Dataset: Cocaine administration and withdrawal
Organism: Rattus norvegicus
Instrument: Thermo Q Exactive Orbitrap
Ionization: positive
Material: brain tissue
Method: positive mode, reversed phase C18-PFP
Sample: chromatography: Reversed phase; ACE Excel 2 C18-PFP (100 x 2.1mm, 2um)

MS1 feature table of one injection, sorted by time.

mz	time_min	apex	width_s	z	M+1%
590.4	5.46	1.0e5	3	1	48
544.4	5.46	8.0e4	4	1	46
596.4	5.46	3.9e4	2	1	61
410.3	5.46	3.5e4	3	-	-
603.3	5.46	3.1e4	8	-	-
546.4	5.46	1.1e5	3	1	48
415.2	5.46	4.8e4	3	-	-
530.2	5.46	3.6e4	4	-	-
326.4	5.46	3.5e4	3	-	-
552.6	5.46	3.2e4	3	-	-
542.4	5.47	1.0e5	3	-	-
414.2	5.47	8.2e4	3	-	-
463.4	5.47	6.9e4	2	-	-
419.4	5.47	6.1e4	2	-	-
585.3	5.47	4.9e4	4	-	-
551.3	5.47	4.3e4	3	-	-
604.3	5.47	4.2e4	10	-	-
508.5	5.47	4.0e4	3	-	-
464.5	5.47	3.9e4	6	-	-
420.4	5.47	3.7e4	6	-	-
576.4	5.47	3.3e4	6	-	-
278.2	5.47	3.3e4	6	-	-
331.3	5.47	3.2e4	5	-	-
629.3	5.47	3.2e4	2	-	-
592.5	5.47	3.1e4	5	-	-
486.3	5.47	2.9e4	9	-	-
626.2	5.47	2.9e4	4	-	-
575.4	5.47	2.8e4	3	-	-
499.3	5.47	2.7e4	6	-	-
489.5	5.47	2.7e4	5	-	-
377.3	5.48	4.9e4	2	-	-
457.8	5.48	3.8e4	3	-	-
285.3	5.48	3.2e4	6	-	-
589.5	5.48	2.6e4	3	-	-
607.2	5.48	9.3e4	3	-	-
281.2	5.48	8.8e4	2	-	-
605.5	5.48	8.6e4	2	-	-
566.2	5.48	6.7e4	3	-	-
280.1	5.48	5.7e4	3	-	-
288.2	5.48	4.6e4	13	-	-
282.2	5.48	4.0e4	5	-	-
503.7	5.48	3.8e4	2	-	-
273.2	5.48	3.6e4	9	-	-
579.3	5.48	2.9e4	5	-	-
911.4	5.48	2.6e4	5	-	-
272.3	5.49	1.1e5	2	-	-
264.3	5.49	7.2e4	2	-	-
606.4	5.49	7.0e4	5	-	-
569.2	5.49	6.8e4	2	1	60
620.3	5.49	5.4e4	4	1	64
536.3	5.49	5.3e4	5	-	-
882.3	5.49	3.6e4	4	-	-
573.4	5.49	3.2e4	3	-	-
800.5	5.49	2.6e4	3	-	-
641.6	5.50	7.5e4	8	-	-
586.5	5.50	3.1e4	7	-	-
908.1	5.50	2.6e4	10	-	-
353.3	5.50	3.2e4	4	-	-
726.3	5.50	3.0e4	7	-	-
362.2	5.51	3.4e4	3	-	-
251.2	5.51	3.2e4	11	-	-
390.4	5.51	2.7e4	7	-	-
202.1	5.52	3.0e4	11	-	-
438.4	5.52	2.6e4	11	-	-
463.6	5.53	3.3e4	2	-	-
333.1	5.53	4.9e4	3	-	-
521.6	5.53	4.6e4	4	-	-
512.3	5.53	3.5e4	4	-	-
462.8	5.53	2.8e4	9	-	-
254.4	5.53	2.8e4	8	-	-
495.6	5.53	2.7e4	8	-	-
642.3	5.54	1.3e5	3	1	66
332.1	5.54	1.1e5	4	-	-
351.3	5.54	8.7e4	2	1	23
664.4	5.54	6.8e4	4	1	46
282.8	5.54	5.3e4	3	-	-
722.3	5.54	3.9e4	3	1	43
627.9	5.54	3.8e4	5	-	-
468.2	5.54	3.6e4	4	-	-
906.5	5.54	3.2e4	7	-	-
620.2	5.54	2.9e4	2	-	-
428.4	5.54	2.8e4	4	-	-
263.0	5.54	2.7e4	4	-	-
764.0	5.54	2.7e4	5	-	-
496.4	5.55	9.8e4	2	1	35
420.2	5.55	6.3e4	2	-	-
663.5	5.55	5.9e4	4	-	-
425.4	5.55	4.9e4	3	-	-
356.2	5.55	4.3e4	3	-	-
196.9	5.55	4.0e4	4	-	-
518.4	5.55	3.8e4	3	-	-
243.1	5.55	3.8e4	2	-	-
454.3	5.55	3.7e4	3	-	-
424.4	5.55	3.3e4	3	-	-
721.8	5.55	3.0e4	2	1	57
621.6	5.55	3.0e4	4	-	-
385.3	5.55	2.9e4	5	-	-
164.3	5.55	2.7e4	11	-	-
833.8	5.55	2.6e4	3	-	-
680.1	5.55	9.5e4	4	1	56
315.1	5.55	6.9e4	5	-	-
292.2	5.55	6.3e4	2	1	30
331.3	5.55	6.2e4	3	-	-
268.7	5.55	5.4e4	3	-	-
297.3	5.55	4.9e4	2	-	-
380.3	5.55	4.6e4	3	-	-
313.1	5.55	4.1e4	6	-	-
336.3	5.55	3.9e4	3	-	-
335.3	5.55	3.6e4	8	-	-
104.3	5.55	3.4e4	5	-	-
701.5	5.55	3.1e4	4	1	66
476.4	5.55	3.1e4	4	-	-
488.2	5.55	2.9e4	4	-	-
612.0	5.55	2.9e4	6	-	-
338.4	5.55	2.8e4	6	-	-
93.1	5.55	2.6e4	4	-	-
414.2	5.55	2.6e4	4	-	-
330.1	5.56	6.5e4	4	-	-
379.3	5.56	6.3e4	3	-	-
777.9	5.56	3.7e4	1	-	-
270.5	5.57	2.9e4	2	-	-
684.2	5.57	2.9e4	4	-	-
544.3	5.57	1.2e5	2	1	27
678.0	5.57	1.1e5	3	-	-
636.2	5.57	1.0e5	3	1	45
308.4	5.57	6.9e4	3	-	-
300.3	5.57	5.8e4	3	-	-
679.3	5.57	5.5e4	2	-	-
326.4	5.57	4.7e4	2	-	-
761.6	5.57	4.2e4	6	-	-
433.3	5.57	4.0e4	4	-	-
960.3	5.57	3.0e4	6	-	-
304.2	5.57	2.9e4	2	-	-
583.3	5.57	2.9e4	6	-	-
770.3	5.57	2.7e4	3	-	-
661.4	5.57	2.6e4	5	-	-
325.3	5.58	1.1e5	2	-	-
303.3	5.58	7.4e4	2	-	-
355.2	5.58	6.8e4	2	-	-
317.3	5.58	6.2e4	2	-	-
377.4	5.59	1.3e5	2	-	-
637.5	5.59	7.6e4	5	-	-
903.6	5.59	3.6e4	5	-	-
694.2	5.59	3.0e4	10	-	-
730.5	5.59	2.7e4	5	-	-
333.2	5.60	4.2e4	4	-	-
514.3	5.60	3.9e4	1	-	-
423.3	5.60	3.2e4	4	-	-
301.2	5.60	7.2e4	2	-	-
422.3	5.60	6.0e4	3	-	-
427.3	5.60	5.3e4	3	1	43
787.5	5.60	4.8e4	7	-	-
628.6	5.60	3.8e4	1	-	-
472.2	5.60	3.2e4	8	-	-
279.3	5.61	4.0e4	5	-	-
160.4	5.62	4.6e4	14	-	-
96.1	5.62	3.9e4	3	-	-
271.3	5.62	3.7e4	3	-	-
462.0	5.62	2.6e4	3	-	-
233.3	5.62	2.6e4	4	-	-
521.7	5.63	3.2e4	4	-	-
851.3	5.63	3.0e4	5	-	-
456.2	5.63	1.2e5	2	1	46
256.4	5.63	1.0e5	3	-	-
461.4	5.63	4.9e4	3	-	-
449.6	5.63	3.8e4	4	-	-
398.2	5.64	5.3e4	4	-	-
282.5	5.64	5.0e4	12	-	-
881.5	5.65	2.8e4	14	-	-
425.4	5.65	2.7e4	3	-	-
403.4	5.65	2.7e4	4	-	-
346.2	5.66	9.1e4	2	-	-
643.5	5.66	7.1e4	6	-	-
752.4	5.66	5.0e4	3	1	53
788.5	5.66	4.9e4	4	-	-
653.5	5.66	4.7e4	2	-	-
647.4	5.66	4.7e4	10	-	-
646.3	5.66	4.5e4	7	-	-
563.3	5.66	4.4e4	3	-	-
341.1	5.66	4.2e4	3	-	-
564.2	5.66	4.0e4	3	-	-
363.2	5.66	3.9e4	5	-	-
299.2	5.66	3.7e4	3	-	-
640.3	5.66	3.6e4	15	-	-
862.6	5.66	3.6e4	4	1	60
573.5	5.66	3.3e4	7	-	-
567.2	5.66	3.2e4	6	-	-
593.2	5.66	3.1e4	3	-	-
972.5	5.66	3.0e4	4	1	94
904.0	5.66	2.8e4	3	-	-
686.5	5.66	2.8e4	7	-	-
472.4	5.66	2.8e4	13	-	-
813.6	5.66	2.7e4	6	-	-
657.4	5.66	2.7e4	4	-	-
342.3	5.66	8.4e4	3	-	-
343.1	5.66	7.3e4	3	-	-
344.3	5.66	6.8e4	3	-	-
351.3	5.66	6.3e4	3	-	-
565.2	5.66	5.1e4	3	-	-
552.7	5.66	5.1e4	3	-	-
